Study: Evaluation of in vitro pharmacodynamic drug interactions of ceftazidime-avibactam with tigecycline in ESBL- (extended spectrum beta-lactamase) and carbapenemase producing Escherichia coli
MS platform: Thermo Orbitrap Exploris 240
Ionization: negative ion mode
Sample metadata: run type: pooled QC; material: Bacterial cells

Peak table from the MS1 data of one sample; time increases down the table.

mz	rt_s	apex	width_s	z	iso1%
715.0036	92	1.5e5	18	-	-
253.0844	92	1.2e5	5	-	-
85.9997	92	1.1e5	17	-	-
182.9887	92	1.0e5	7	-	-
305.1795	92	8.6e4	6	-	-
116.9287	92	1.9e6	20	-	-
171.1028	92	1.7e6	5	-	-
79.0302	92	6.6e5	7	-	-
83.0584	92	6.2e5	2	-	-
147.0314	92	3.8e5	3	-	-
135.0202	92	2.8e5	2	-	-
97.0044	92	2.3e5	8	-	-
75.0088	92	2.0e5	5	-	-
298.1299	92	1.7e5	9	-	-
102.0099	92	1.6e5	9	-	-
138.0311	92	1.6e5	10	-	-
141.0923	92	1.6e5	9	-	-
123.0201	92	1.4e5	12	-	-
115.0514	92	1.4e5	12	-	-
63.9927	92	8.9e4	20	-	-
228.2051	92	7.9e4	4	-	-
131.0365	93	2.2e6	5	-	-
67.0302	93	1.5e6	6	-	-
759.5175	93	1.4e6	4	1	44
255.1239	93	1.3e6	4	1	12
108.0204	93	1.3e6	3	-	-
69.0095	93	9.9e5	9	-	-
79.9438	93	9.5e5	2	-	-
99.0201	93	9.0e5	3	-	-
722.5065	93	6.9e5	4	1	37
705.4707	93	6.8e5	4	1	44
731.4866	93	6.4e5	4	1	42
787.5489	93	5.6e5	6	1	44
707.4873	93	5.5e5	4	1	36
185.1185	93	5.3e5	7	-	-
279.1602	93	3.5e5	4	-	-
355.1954	93	3.0e5	4	-	-
82.8345	93	2.7e5	4	-	-
83.1699	93	2.6e5	4	-	-
277.1446	93	2.5e5	6	-	-
64.0068	93	2.4e5	9	-	-
229.1810	93	2.4e5	7	-	-
249.1532	93	2.3e5	5	-	-
679.4551	93	1.9e5	3	-	-
694.9879	93	1.8e5	19	-	-
85.9491	93	1.6e5	4	-	-
235.0978	93	1.5e5	4	-	-
81.5011	93	1.2e5	3	-	-
691.4551	93	2.2e6	4	1	34
665.4398	93	5.8e5	4	1	44
341.1796	93	5.1e5	3	-	-
789.5285	93	4.4e5	2	1	40
845.6574	93	4.0e5	3	1	74
215.1654	93	3.1e5	9	-	-
743.4868	93	2.3e5	4	-	-
291.1638	93	1.7e5	6	-	-
85.0044	93	1.3e5	10	-	-
772.5217	93	1.2e5	4	-	-
200.9996	94	1.1e6	3	-	-
763.5124	94	7.3e5	3	1	33
327.1638	94	7.1e5	3	-	-
735.4815	94	5.2e5	3	1	40
307.1952	94	4.5e5	4	-	-
187.0072	94	2.0e5	2	-	-
239.9703	94	1.1e5	4	-	-
269.1396	95	2.1e6	3	1	16
181.0178	95	1.7e6	2	-	-
728.5231	95	1.5e6	3	1	46
459.2061	95	1.4e6	3	-	-
730.5396	95	1.2e6	3	1	42
230.9826	95	1.1e6	3	-	-
266.0745	95	1.1e6	3	-	-
216.9944	95	9.5e5	2	-	-
313.0358	95	8.9e5	3	-	-
634.4454	95	8.2e5	3	1	42
700.4904	95	8.0e5	3	1	57
130.9314	95	7.9e5	2	-	-
321.1378	95	7.3e5	2	-	-
206.9600	95	6.8e5	3	-	-
201.1498	95	6.7e5	3	-	-
101.0245	95	5.6e5	7	-	-
257.1396	95	4.8e5	3	-	-
273.1346	95	4.7e5	4	-	-
676.4929	95	4.4e5	3	-	-
241.1447	95	4.0e5	4	-	-
167.0385	95	3.8e5	2	-	-
215.1290	95	3.5e5	3	-	-
197.0821	95	3.3e5	3	-	-
379.2167	95	3.3e5	2	-	-
229.1447	95	3.2e5	3	-	-
285.1345	95	3.1e5	4	-	-
325.1661	95	3.0e5	4	-	-
267.0908	95	2.9e5	3	-	-
243.1239	95	2.7e5	3	-	-
353.1988	95	2.6e5	4	-	-
211.1341	95	2.5e5	7	-	-
79.6146	95	2.1e5	3	-	-
712.4925	95	2.1e5	3	-	-
756.5545	95	2.1e5	4	-	-
183.1392	95	2.0e5	3	-	-
